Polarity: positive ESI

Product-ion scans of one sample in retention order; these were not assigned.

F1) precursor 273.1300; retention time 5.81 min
MZ,Int.
213.1658,1.000
210.9499,0.871
216.1282,0.733
199.0393,0.724
128.9931,0.655
242.9212,0.655
270.9090,0.655
235.1368,0.629
241.9420,0.612
261.9175,0.604
135.1173,0.578
157.9880,0.578
211.1164,0.578
251.1164,0.578
215.1141,0.569
248.9446,0.561
224.1298,0.552
234.9570,0.543
93.0676,0.535
225.0514,0.535
260.9106,0.535
182.9366,0.526

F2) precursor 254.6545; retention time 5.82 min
MZ,Int.
215.1177,1.000
199.0667,0.771
207.1263,0.654
139.0063,0.648
198.1162,0.624
185.0534,0.621
153.0227,0.614
173.1335,0.568
161.1348,0.562
147.1141,0.543
224.1243,0.525
167.0390,0.469
216.1263,0.469
231.1773,0.466
217.0793,0.463
225.1334,0.417
233.1350,0.401
182.0811,0.395
181.1055,0.380
205.1015,0.374
184.0919,0.370
197.1058,0.364

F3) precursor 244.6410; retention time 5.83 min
MZ,Int.
185.0508,1.000
203.1002,0.761
215.1236,0.673
216.1227,0.620
175.1498,0.566
139.0053,0.551
199.0672,0.546
153.0229,0.532
225.1333,0.532
171.0293,0.512
211.0666,0.488
194.1047,0.444
157.1049,0.429
235.1094,0.424
176.1017,0.419
173.1372,0.375
217.1614,0.375
207.0588,0.366
233.1300,0.366
161.1292,0.356
179.0421,0.356
180.0813,0.351

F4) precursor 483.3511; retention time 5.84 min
MZ,Int.
435.2533,1.000
483.3528,0.580
436.2619,0.396
437.2598,0.330
417.2404,0.293
149.0964,0.230
390.0959,0.208
448.2617,0.181
398.9147,0.171
423.1887,0.169
391.3508,0.166
357.2909,0.164
332.9413,0.159
412.2448,0.159
295.1302,0.154
343.1721,0.152
399.0657,0.152
189.1305,0.149
216.9882,0.147
95.0828,0.144
201.1640,0.144
441.2580,0.144

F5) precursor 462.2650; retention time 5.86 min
MZ,Int.
419.2199,1.000
299.2610,0.921
120.9680,0.604
420.2224,0.384
391.1488,0.253
195.0035,0.216
339.2545,0.214
401.2131,0.192
392.1547,0.187
300.2580,0.170
176.9938,0.155
329.1393,0.155
121.1072,0.152
430.2655,0.146
145.9970,0.142
191.1094,0.142
196.0101,0.139
419.1346,0.137
421.1049,0.137
377.8588,0.133
378.8188,0.133
393.2350,0.133

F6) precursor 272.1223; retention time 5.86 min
MZ,Int.
192.9461,1.000
230.9322,0.982
242.9118,0.796
135.0780,0.699
188.9202,0.672
187.0919,0.655
227.8396,0.628
232.9281,0.628
199.9332,0.602
250.9331,0.602
260.9171,0.602
206.9322,0.593
221.9280,0.584
99.0591,0.575
133.1030,0.575
201.1704,0.575
190.9526,0.566
215.9878,0.558
251.0309,0.558
226.9423,0.549
171.0944,0.540
267.0932,0.540

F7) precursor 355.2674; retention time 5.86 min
MZ,Int.
119.0872,1.000
159.1225,0.815
149.1392,0.639
276.8891,0.623
341.1327,0.623
348.8903,0.623
109.0993,0.569
172.9608,0.539
123.0771,0.531
237.1720,0.523
151.1177,0.508
246.8515,0.485
281.1888,0.485
194.9111,0.477
215.1813,0.469
135.1178,0.461
147.1169,0.461
195.1501,0.461
294.9000,0.461
212.9218,0.454
248.9462,0.454
188.0022,0.446

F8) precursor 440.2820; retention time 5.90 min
MZ,Int.
299.2618,1.000
300.2625,0.264
268.2610,0.216
109.1005,0.208
161.1355,0.188
237.9364,0.169
301.2706,0.163
193.0456,0.144
226.1365,0.142
355.8854,0.142
131.0878,0.138
367.8750,0.138
305.2676,0.136
119.0829,0.134
131.0514,0.134
327.8804,0.130
202.0634,0.124
344.9034,0.124
245.1067,0.120
253.1100,0.120
245.8862,0.118
295.1986,0.118

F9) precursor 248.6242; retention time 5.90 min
MZ,Int.
133.0646,1.000
98.9774,0.982
97.9904,0.826
175.9337,0.705
158.0756,0.669
154.0505,0.661
121.1024,0.617
208.9475,0.600
202.9652,0.591
171.0710,0.583
187.9503,0.565
138.9379,0.557
193.0152,0.548
200.9503,0.548
209.9642,0.548
184.9546,0.539
194.0729,0.539
198.9607,0.530
204.8852,0.522
225.9510,0.522
175.0294,0.513
123.9752,0.504

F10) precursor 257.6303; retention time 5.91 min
MZ,Int.
236.9470,1.000
218.9420,0.910
234.9416,0.856
216.9453,0.701
136.9333,0.599
198.9196,0.599
215.1842,0.527
227.1443,0.485
169.0699,0.431
194.0701,0.431
217.9411,0.425
185.9177,0.401
165.0904,0.395
208.9734,0.395
152.9557,0.389
202.9300,0.389
155.1145,0.383
191.0819,0.383
213.0409,0.377
121.1051,0.371
220.0459,0.371
246.1578,0.371

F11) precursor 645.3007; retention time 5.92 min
MZ,Int.
334.1468,1.000
335.1484,0.143
336.1484,0.141
626.2592,0.083
371.8693,0.079
160.9662,0.078
330.1836,0.076
492.7976,0.076
451.1158,0.073
337.1086,0.071
287.2144,0.070
437.1913,0.070
333.1375,0.069
520.3517,0.069
279.2133,0.067
347.1246,0.067
277.1751,0.066
107.0522,0.065
172.0354,0.065
336.8894,0.064
544.2821,0.064
493.3190,0.063

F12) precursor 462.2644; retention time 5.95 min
MZ,Int.
419.2225,1.000
299.2614,0.794
195.0057,0.224
401.2114,0.185
300.2679,0.168
337.1247,0.160
391.1497,0.149
420.2224,0.146
339.2549,0.131
373.1436,0.130
146.0066,0.124
164.0041,0.124
120.9675,0.123
176.9917,0.115
340.2585,0.102
419.2773,0.096
411.4734,0.092
191.1506,0.090
292.8984,0.088
435.1837,0.088
421.2297,0.087
121.1024,0.084

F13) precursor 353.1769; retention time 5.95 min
MZ,Int.
230.9382,1.000
229.1122,0.604
280.8852,0.510
219.0816,0.456
121.1024,0.436
264.9088,0.423
337.0830,0.423
176.9011,0.416
299.9086,0.409
226.0019,0.396
176.1132,0.389
243.1321,0.376
251.9082,0.376
254.8989,0.376
135.1173,0.362
149.1352,0.362
208.9302,0.362
243.1539,0.362
343.0357,0.362
304.1872,0.356
311.8819,0.356
236.9010,0.349

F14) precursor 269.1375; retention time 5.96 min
MZ,Int.
163.0535,1.000
255.0737,0.792
211.0991,0.593
180.0865,0.556
227.1552,0.556
182.0709,0.548
127.0296,0.533
154.0494,0.511
180.0357,0.496
188.9268,0.496
176.0155,0.489
144.0941,0.474
156.0553,0.474
198.1110,0.474
234.0303,0.444
106.0087,0.437
176.9064,0.437
254.9465,0.437
265.0448,0.437
170.1092,0.430
195.0750,0.430
222.9485,0.430

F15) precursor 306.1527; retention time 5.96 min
MZ,Int.
276.1414,1.000
246.1269,0.530
276.1775,0.341
268.1416,0.327
235.1294,0.318
304.3121,0.318
264.1643,0.313
156.0851,0.309
192.9585,0.309
255.2231,0.309
277.1343,0.309
303.1294,0.309
239.1270,0.304
241.0234,0.304
250.9300,0.304
242.1246,0.300
176.1132,0.295
237.1185,0.295
242.0937,0.295
251.1192,0.295
265.1383,0.295
211.1164,0.290

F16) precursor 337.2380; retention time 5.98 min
MZ,Int.
312.9164,1.000
292.9119,0.830
294.8998,0.791
294.9245,0.690
296.9141,0.682
277.1022,0.628
211.1000,0.612
230.9473,0.612
280.8885,0.597
265.8782,0.582
274.1122,0.566
316.8608,0.558
271.2104,0.550
278.9207,0.535
260.9267,0.527
262.0466,0.527
154.9980,0.520
260.8945,0.520
170.9617,0.504
97.9924,0.496
241.0821,0.496
251.9051,0.488

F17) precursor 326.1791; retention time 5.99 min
MZ,Int.
131.0522,1.000
103.0548,0.471
161.0604,0.435
262.9288,0.416
98.0623,0.331
150.0902,0.313
197.0531,0.202
232.8870,0.191
181.0894,0.188
280.9085,0.177
206.1206,0.156
228.1070,0.156
213.0525,0.152
124.0779,0.149
192.9544,0.149
223.0674,0.149
234.9364,0.149
238.9270,0.149
99.0648,0.147
311.1548,0.147
106.0743,0.145
213.1687,0.145

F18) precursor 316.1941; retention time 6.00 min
MZ,Int.
135.0453,1.000
183.0820,0.291
119.0916,0.263
206.0149,0.234
106.0435,0.231
187.0973,0.215
298.9112,0.215
228.8109,0.209
95.0925,0.203
97.9885,0.203
271.9943,0.203
272.9075,0.203
217.1593,0.193
238.9055,0.193
136.0492,0.190
204.8824,0.190
213.0844,0.190
274.8771,0.190
169.7979,0.187
291.9149,0.187
110.1047,0.184
112.0764,0.184

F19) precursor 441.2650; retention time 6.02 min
MZ,Int.
155.0125,1.000
177.1712,0.433
378.8498,0.320
227.1312,0.303
98.9910,0.299
336.8894,0.299
241.2062,0.294
151.1152,0.281
191.1094,0.281
233.1148,0.281
359.9970,0.281
212.2109,0.268
379.3574,0.268
165.0968,0.264
260.1493,0.260
282.1574,0.260
414.9444,0.260
229.0453,0.255
393.8470,0.255
173.0210,0.247
344.1793,0.247
243.1476,0.242

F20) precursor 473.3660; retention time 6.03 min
MZ,Int.
219.1764,1.000
189.1658,0.608
191.1829,0.544
202.1709,0.360
177.1650,0.354
299.2651,0.331
159.1182,0.328
455.3570,0.315
203.1817,0.274
255.2130,0.274
107.0858,0.264
248.0411,0.233
276.0233,0.233
356.8885,0.229
473.3683,0.229
185.1370,0.223
112.1186,0.220
201.1699,0.213
245.2344,0.210
412.3250,0.210
147.1320,0.207
181.1269,0.204

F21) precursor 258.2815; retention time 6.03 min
MZ,Int.
236.9502,1.000
216.9290,0.751
200.9276,0.746
234.9384,0.656
198.9182,0.524
252.9544,0.524
118.9179,0.497
254.9678,0.497
136.9351,0.466
168.1061,0.407
151.9335,0.365
247.1736,0.365
203.0661,0.360
216.1422,0.360
219.1493,0.360
238.1555,0.354
124.9721,0.339
187.9258,0.339
203.9292,0.339
220.9265,0.333
154.9138,0.328
235.9371,0.328

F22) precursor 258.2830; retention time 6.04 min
MZ,Int.
236.9507,1.000
218.9393,0.313
234.9460,0.285
200.9338,0.254
216.9237,0.245
193.0760,0.235
203.9377,0.223
216.9482,0.207
230.9291,0.207
235.9359,0.207
192.9413,0.201
218.0106,0.201
231.9980,0.201
185.9340,0.198
193.1175,0.194
199.9501,0.191
252.9580,0.191
190.9856,0.185
214.9419,0.185
163.9671,0.182
186.9231,0.182
151.0786,0.179

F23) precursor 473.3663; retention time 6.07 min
MZ,Int.
219.1776,1.000
473.3733,0.645
191.1812,0.634
177.1633,0.562
205.2016,0.521
187.1504,0.495
231.2135,0.474
203.1841,0.464
205.1590,0.454
299.2627,0.433
206.1737,0.402
311.1653,0.392
119.0829,0.387
381.3757,0.376
409.3521,0.371
337.1122,0.366
164.0716,0.356
313.2083,0.351
185.1343,0.345
121.1024,0.340
189.0269,0.340
189.1599,0.335

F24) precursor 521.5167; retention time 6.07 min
MZ,Int.
184.0724,1.000
479.3289,0.361
502.3375,0.356
368.8757,0.320
263.1625,0.316
410.9245,0.303
483.3403,0.303
231.0138,0.275
144.0822,0.262
317.0840,0.262
518.3510,0.262
120.9645,0.246
323.2445,0.246
452.0089,0.246
491.1643,0.246
233.1574,0.242
451.4879,0.242
498.4931,0.229
372.1818,0.225
397.1002,0.225
436.8502,0.225
208.0049,0.221

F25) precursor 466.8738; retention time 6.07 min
MZ,Int.
325.2795,1.000
370.8934,0.841
298.8779,0.726
151.0786,0.628
353.8496,0.602
379.8188,0.602
428.8438,0.593
444.3402,0.584
135.0063,0.575
209.0510,0.558
362.1147,0.558
367.1556,0.558
188.1605,0.540
254.1051,0.540
389.8208,0.522
465.3144,0.513
171.1214,0.504
246.1821,0.504
334.8719,0.504
327.1601,0.496
290.9059,0.487
195.1473,0.478

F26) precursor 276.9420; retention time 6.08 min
MZ,Int.
116.9306,1.000
134.9422,0.764
136.9339,0.639
152.9557,0.569
173.1283,0.528
181.9232,0.507
207.0789,0.507
260.8624,0.500
159.0931,0.493
163.0129,0.493
195.9182,0.493
180.9488,0.486
170.9643,0.472
225.1530,0.472
188.0731,0.458
140.0850,0.451
172.9608,0.431
119.0894,0.424
144.9243,0.417
111.9754,0.410
230.9404,0.410
128.0680,0.396

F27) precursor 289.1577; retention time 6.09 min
MZ,Int.
136.9323,1.000
145.0681,0.779
107.0893,0.602
237.0235,0.584
197.1122,0.566
154.9435,0.558
224.9141,0.558
125.1212,0.540
131.0035,0.540
178.9079,0.531
215.0733,0.531
118.9190,0.504
175.1532,0.496
229.0729,0.496
261.9307,0.496
161.9651,0.487
152.9532,0.478
190.9663,0.478
191.0956,0.478
210.9642,0.478
251.8829,0.478
273.0720,0.478

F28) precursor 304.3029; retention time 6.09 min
MZ,Int.
91.0545,1.000
212.2400,0.707
244.9197,0.414
213.1658,0.396
104.0121,0.351
149.1304,0.324
172.9529,0.315
213.2446,0.315
231.9373,0.306
230.1465,0.302
91.0723,0.297
269.9464,0.297
236.1113,0.293
272.9174,0.293
194.1366,0.288
288.9202,0.279
154.9460,0.275
231.8828,0.270
109.1025,0.266
105.0009,0.261
269.9191,0.261
106.0886,0.257

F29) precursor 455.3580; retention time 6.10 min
MZ,Int.
313.2772,1.000
257.2520,0.238
314.2851,0.185
95.0866,0.139
189.1662,0.137
275.2615,0.132
239.2395,0.129
109.1004,0.113
187.1517,0.099
302.1773,0.099
282.2847,0.092
431.2568,0.092
131.1197,0.089
192.1921,0.084
221.2254,0.083
123.0882,0.080
159.1223,0.079
357.3661,0.079
168.1086,0.076
151.1495,0.075
175.1216,0.075
215.1813,0.075

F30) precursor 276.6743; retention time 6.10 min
MZ,Int.
136.9322,1.000
170.9669,0.645
194.9147,0.529
212.1239,0.529
141.0312,0.516
169.1605,0.510
227.9598,0.510
165.0494,0.503
145.1040,0.490
239.9340,0.490
194.9366,0.445
178.9425,0.432
216.9449,0.432
212.9508,0.419
259.9728,0.413
234.1704,0.406
137.0372,0.400
154.9856,0.400
222.9326,0.400
236.9377,0.400
116.9296,0.394
275.0718,0.394

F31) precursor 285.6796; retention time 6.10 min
MZ,Int.
244.9260,1.000
210.9733,0.650
246.1838,0.638
192.9559,0.564
197.1318,0.521
260.9124,0.503
216.1547,0.448
155.0500,0.429
213.9394,0.423
141.0123,0.417
234.9477,0.411
269.9343,0.411
107.0893,0.405
217.8843,0.405
227.1882,0.405
246.9922,0.405
271.1154,0.405
185.1370,0.399
224.8992,0.399
245.1503,0.399
176.9583,0.393
244.1355,0.386

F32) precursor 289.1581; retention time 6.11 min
MZ,Int.
136.9333,1.000
154.9428,0.458
210.9699,0.437
172.9551,0.369
118.9212,0.352
199.9219,0.261
149.0696,0.255
265.0189,0.243
198.0550,0.232
215.9146,0.229
192.9560,0.220
152.0709,0.205
198.0998,0.199
139.0763,0.194
212.9160,0.194
189.1637,0.191
223.0258,0.188
134.0414,0.185
271.0995,0.179
195.1195,0.176
153.9961,0.173
171.9310,0.173

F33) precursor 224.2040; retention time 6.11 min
MZ,Int.
176.9790,1.000
134.9431,0.939
154.9438,0.931
158.9747,0.854
136.9341,0.828
208.9360,0.759
98.0653,0.595
140.9643,0.595
152.9566,0.586
220.8969,0.586
138.9613,0.569
188.9503,0.561
210.1228,0.552
105.0705,0.526
116.9317,0.526
151.1177,0.526
163.9646,0.509
101.9502,0.500
122.9491,0.500
140.9225,0.500
188.9256,0.500
97.0530,0.491

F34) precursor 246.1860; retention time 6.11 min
MZ,Int.
136.9318,1.000
154.9407,0.734
145.9948,0.707
177.9031,0.670
155.9211,0.624
176.8932,0.596
239.8138,0.587
162.0639,0.569
146.9173,0.560
97.9904,0.550
118.9217,0.550
149.1352,0.550
209.9382,0.542
158.0231,0.532
201.9248,0.532
192.9682,0.523
145.0992,0.504
203.9178,0.486
135.1173,0.468
241.9389,0.468
214.9215,0.459
98.9898,0.449

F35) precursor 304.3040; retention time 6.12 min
MZ,Int.
212.2355,1.000
91.0566,0.807
277.1851,0.391
254.1559,0.385
269.9272,0.380
219.1640,0.365
266.9111,0.359
119.0916,0.354
272.9174,0.354
251.8735,0.344
245.8925,0.339
281.9402,0.339
213.2404,0.333
214.9128,0.333
124.9699,0.323
203.1115,0.312
227.9027,0.302
243.0980,0.302
203.9121,0.297
158.9350,0.292
291.9013,0.292
207.0645,0.286

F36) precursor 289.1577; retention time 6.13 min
MZ,Int.
192.9572,1.000
136.9302,0.776
210.9660,0.519
133.0651,0.500
154.9431,0.452
198.8933,0.400
193.9481,0.352
262.9333,0.348
201.1648,0.338
206.9099,0.324
169.0124,0.314
180.0063,0.314
195.9711,0.310
226.1485,0.310
177.0361,0.305
238.8901,0.305
261.1260,0.300
229.9171,0.295
98.9794,0.291
126.1116,0.291
109.1129,0.286
162.9392,0.286

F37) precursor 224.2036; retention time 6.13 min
MZ,Int.
140.9612,1.000
134.9447,0.669
210.1171,0.571
200.9430,0.539
176.9832,0.506
156.9771,0.500
155.9161,0.493
172.9712,0.442
100.9918,0.435
101.9515,0.435
138.9613,0.383
155.0104,0.383
112.0744,0.364
126.0557,0.357
151.9359,0.357
177.9801,0.357
117.0717,0.344
155.9785,0.344
184.9706,0.344
97.9944,0.338
116.9317,0.338
160.9915,0.331

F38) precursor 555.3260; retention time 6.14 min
MZ,Int.
289.1571,1.000
221.1543,0.589
420.2599,0.560
272.1420,0.515
454.8433,0.507
327.1565,0.492
489.1947,0.478
267.0672,0.463
552.8400,0.448
426.8501,0.440
235.1307,0.418
438.9116,0.410
440.8149,0.410
140.1416,0.403
288.1765,0.396
244.0515,0.381
390.2296,0.381
508.2337,0.373
472.8315,0.366
479.8246,0.366
496.3383,0.351
550.7690,0.351

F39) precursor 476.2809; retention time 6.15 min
MZ,Int.
120.9676,1.000
405.1744,0.857
434.2408,0.789
187.0374,0.619
351.1335,0.612
313.0780,0.524
121.0696,0.490
145.9964,0.490
327.8660,0.490
207.1333,0.469
417.2340,0.456
454.7966,0.449
431.1990,0.435
192.0680,0.428
234.1582,0.428
291.2658,0.428
470.3033,0.428
331.9797,0.422
164.0085,0.415
290.8856,0.415
370.1535,0.415
137.1002,0.408

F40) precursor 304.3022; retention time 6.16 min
MZ,Int.
212.2430,1.000
200.0317,0.338
242.0008,0.338
160.9183,0.329
242.9025,0.329
163.1476,0.324
249.9096,0.324
119.0199,0.319
226.9123,0.319
191.9439,0.310
145.0225,0.305
231.9256,0.305
253.1100,0.305
261.1003,0.305
140.0850,0.301
147.0452,0.301
213.8899,0.296
180.0144,0.291
267.9135,0.291
192.9682,0.282
286.8873,0.282
91.0588,0.277

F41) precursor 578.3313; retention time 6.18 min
MZ,Int.
350.1797,1.000
251.1640,0.969
499.7982,0.736
466.3539,0.644
466.3883,0.597
515.8218,0.520
463.0334,0.496
525.9643,0.496
388.8548,0.488
464.2675,0.473
531.2950,0.473
249.1800,0.465
177.1670,0.457
260.9395,0.457
555.1072,0.450
122.0922,0.442
233.1148,0.442
398.8630,0.442
468.2899,0.442
481.2773,0.442
485.1973,0.442
508.8979,0.442

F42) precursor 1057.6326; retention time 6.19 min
MZ,Int.
1057.6283,1.000
206.0520,0.383
910.6331,0.383
476.2739,0.377
943.9881,0.377
120.0840,0.357
299.1612,0.344
805.3557,0.344
973.1194,0.325
454.2995,0.318
343.0947,0.312
925.5577,0.279
948.0220,0.279
350.1680,0.266
730.5757,0.253
944.0554,0.253
618.3901,0.240
864.2219,0.240
456.2918,0.227
889.8416,0.227
897.5163,0.227
274.0858,0.221

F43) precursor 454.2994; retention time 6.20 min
MZ,Int.
313.2779,1.000
314.2800,0.231
282.2820,0.162
155.0118,0.070
173.0217,0.069
239.2394,0.047
283.2877,0.044
109.1021,0.042
221.2272,0.033
257.2504,0.027
423.1872,0.024
123.1191,0.024
111.1151,0.024
95.0862,0.023
151.1486,0.023
198.0494,0.023
98.9836,0.020

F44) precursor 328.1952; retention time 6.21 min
MZ,Int.
131.0513,1.000
103.0546,0.340
161.0624,0.294
132.0550,0.186
181.0706,0.100
244.1417,0.092
160.9814,0.091
242.9088,0.091
217.8990,0.089
127.9622,0.085
152.1086,0.085
109.1025,0.084
258.1597,0.083
145.0681,0.082
196.0965,0.082
133.0604,0.080
143.0568,0.080
183.0228,0.079
276.9068,0.079
123.0771,0.077
146.0766,0.076
147.1151,0.073

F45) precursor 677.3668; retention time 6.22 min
MZ,Int.
350.1809,1.000
652.9183,0.468
590.8459,0.448
399.1850,0.416
495.7000,0.416
433.3838,0.403
209.0510,0.383
352.1918,0.377
579.7432,0.377
494.8983,0.364
142.9354,0.351
413.2516,0.351
583.3138,0.338
412.3620,0.325
349.0703,0.318
551.3109,0.318
565.3052,0.318
493.2616,0.305
351.1833,0.299
432.9447,0.299
433.3506,0.299
477.2255,0.299

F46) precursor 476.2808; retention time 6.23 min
MZ,Int.
433.2379,1.000
313.2791,0.765
195.0059,0.591
387.1518,0.516
434.2411,0.371
165.0909,0.316
405.1653,0.306
149.0988,0.261
251.0255,0.233
415.2336,0.228
176.9948,0.218
353.2757,0.216
120.9666,0.208
352.1894,0.195
328.0822,0.193
213.1803,0.190
128.0739,0.185
177.1659,0.183
189.1664,0.175
243.1404,0.175
303.8575,0.175
149.1376,0.173

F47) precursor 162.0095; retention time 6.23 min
MZ,Int.
106.9616,1.000
134.9462,0.966
148.1138,0.848
145.9563,0.627
142.9830,0.593
121.0630,0.542
135.1065,0.534
122.9491,0.517
91.0531,0.491
120.1102,0.483
133.9815,0.483
119.0763,0.475
152.9508,0.475
116.9361,0.466
118.9309,0.458
115.9698,0.449
146.0910,0.407
120.9404,0.390
157.0214,0.390
101.9561,0.381
145.0729,0.127
137.1025,0.119

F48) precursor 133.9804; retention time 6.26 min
MZ,Int.
121.0899,1.000
106.9648,0.686
115.9682,0.645
120.0862,0.545
97.9591,0.529
106.0640,0.529
133.9792,0.496
88.9517,0.463
107.0687,0.430
116.9356,0.413
115.0520,0.380
123.9641,0.355

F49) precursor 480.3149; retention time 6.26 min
MZ,Int.
339.2932,1.000
308.2978,0.810
276.1060,0.469
111.0779,0.463
247.1893,0.442
122.1142,0.435
356.8848,0.428
390.8667,0.428
395.3374,0.428
165.0918,0.415
326.8757,0.415
266.2677,0.408
315.2050,0.408
177.1050,0.401
331.1353,0.401
380.2611,0.401
109.1067,0.388
251.0277,0.388
378.8542,0.388
449.2663,0.381
252.1799,0.374
263.1302,0.374

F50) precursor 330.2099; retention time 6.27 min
MZ,Int.
135.0452,1.000
131.0499,0.232
218.1549,0.210
98.0220,0.207
269.9272,0.204
240.1128,0.193
281.8852,0.193
149.0647,0.190
311.2075,0.187
185.0964,0.184
103.0502,0.181
253.9212,0.181
286.0149,0.178
154.1197,0.176
155.0054,0.173
116.9834,0.170
142.0208,0.170
155.1368,0.170
217.0713,0.167
272.8910,0.167
159.0806,0.164
206.9872,0.164

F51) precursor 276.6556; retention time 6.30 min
MZ,Int.
134.9425,1.000
198.9607,1.000
212.9499,0.949
182.0951,0.837
109.9941,0.816
241.9543,0.775
231.9373,0.725
236.7999,0.704
154.0431,0.673
161.0622,0.663
227.0322,0.663
252.9377,0.663
211.1222,0.653
165.8994,0.643
214.1578,0.643
180.9498,0.633
210.9711,0.633
243.9272,0.633
261.9307,0.633
140.0261,0.623
259.9311,0.623
152.9518,0.612

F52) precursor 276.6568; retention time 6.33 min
MZ,Int.
131.0901,1.000
230.9614,0.937
134.9439,0.910
162.9471,0.739
216.9394,0.694
213.0002,0.667
222.1554,0.667
107.0419,0.648
212.9503,0.648
230.9308,0.640
233.9403,0.640
134.1013,0.613
219.9337,0.595
242.1463,0.595
237.0266,0.585
119.0850,0.577
152.9594,0.577
211.0326,0.577
187.1136,0.567
212.9200,0.567
232.1556,0.567
168.9819,0.559

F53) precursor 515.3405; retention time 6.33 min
MZ,Int.
515.3481,1.000
497.3319,0.851
459.2486,0.727
378.2109,0.620
421.2397,0.611
419.3465,0.545
498.3339,0.537
195.0167,0.529
237.0174,0.529
401.8456,0.504
270.1234,0.496
169.0363,0.488
352.1446,0.479
171.1152,0.471
328.9083,0.471
421.2111,0.471
513.3523,0.471
476.7474,0.455
175.0689,0.446
251.1696,0.446
281.1687,0.446
305.1737,0.446

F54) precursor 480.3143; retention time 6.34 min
MZ,Int.
339.2934,1.000
165.0919,0.701
340.2986,0.443
265.2540,0.417
308.2977,0.339
441.1409,0.336
320.8873,0.218
285.9106,0.216
428.0145,0.207
151.1284,0.204
432.5307,0.198
240.9246,0.195
181.0305,0.193
478.2739,0.193
300.0775,0.190
309.3003,0.187
203.1083,0.184
219.1375,0.184
280.1252,0.184
267.9037,0.181
177.1553,0.172
400.3867,0.170

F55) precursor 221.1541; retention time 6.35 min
MZ,Int.
140.9587,1.000
116.9337,0.696
145.9443,0.556
120.9492,0.548
134.9427,0.541
95.9737,0.519
185.9042,0.511
212.9334,0.504
177.9828,0.474
133.9953,0.437
119.0199,0.430
158.9705,0.407
217.1300,0.407
96.9275,0.393
148.0799,0.385
152.9513,0.385
170.9617,0.385
176.9839,0.385
114.9261,0.355
150.0748,0.348
106.0743,0.333
153.0246,0.333

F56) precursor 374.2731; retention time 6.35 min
MZ,Int.
123.0459,1.000
294.9112,0.509
338.2423,0.410
335.1968,0.385
133.1053,0.329
262.1272,0.303
197.0933,0.299
289.1604,0.299
121.1046,0.286
309.3635,0.286
355.8907,0.286
258.8770,0.282
260.9106,0.282
198.9635,0.273
154.1320,0.269
263.8571,0.269
147.0813,0.265
171.9937,0.265
247.0829,0.265
274.9002,0.256
149.0599,0.252
331.1752,0.252

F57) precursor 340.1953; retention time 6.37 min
MZ,Int.
131.0503,1.000
112.0773,0.735
164.1088,0.342
103.0562,0.330
179.1346,0.171
138.0924,0.170
161.0609,0.154
132.0549,0.136
136.0763,0.106
165.1094,0.103
187.0810,0.077
164.9574,0.073
269.9206,0.072
178.1263,0.071
329.8871,0.069
150.0894,0.068
160.1265,0.068
162.1319,0.065
276.9068,0.065
152.9532,0.063
64.9665,0.062
175.1529,0.062

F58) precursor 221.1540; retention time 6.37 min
MZ,Int.
158.9733,1.000
140.9603,0.702
122.9537,0.637
192.9627,0.536
176.9827,0.488
120.9566,0.399
134.9399,0.393
209.9484,0.393
116.9317,0.381
161.9550,0.369
194.9833,0.369
151.0883,0.363
158.9299,0.351
165.0290,0.351
156.9716,0.339
138.9637,0.333
198.9102,0.327
200.0007,0.322
170.9626,0.315
178.0810,0.310
151.1299,0.303
104.9458,0.298

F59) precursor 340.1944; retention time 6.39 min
MZ,Int.
112.0770,1.000
131.0502,0.751
132.0549,0.327
134.9415,0.252
296.9133,0.225
142.9592,0.222
161.0611,0.222
299.9052,0.222
297.9026,0.216
252.0346,0.213
299.1646,0.207
311.8925,0.198
211.0644,0.192
238.8915,0.192
261.1807,0.192
165.1159,0.189
285.9039,0.189
137.0862,0.186
211.1338,0.186
179.0863,0.180
146.0838,0.177
216.1545,0.177

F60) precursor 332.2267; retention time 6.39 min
MZ,Int.
135.0452,1.000
157.0663,0.364
204.9337,0.311
218.9019,0.273
250.9236,0.269
299.9072,0.266
97.9924,0.259
233.8994,0.241
263.8862,0.224
308.9156,0.217
259.8765,0.213
290.9006,0.213
291.9251,0.210
294.9115,0.210
111.0339,0.206
169.0208,0.206
195.8625,0.206
297.9061,0.206
269.1267,0.203
272.8876,0.203
275.0521,0.196
145.0177,0.189
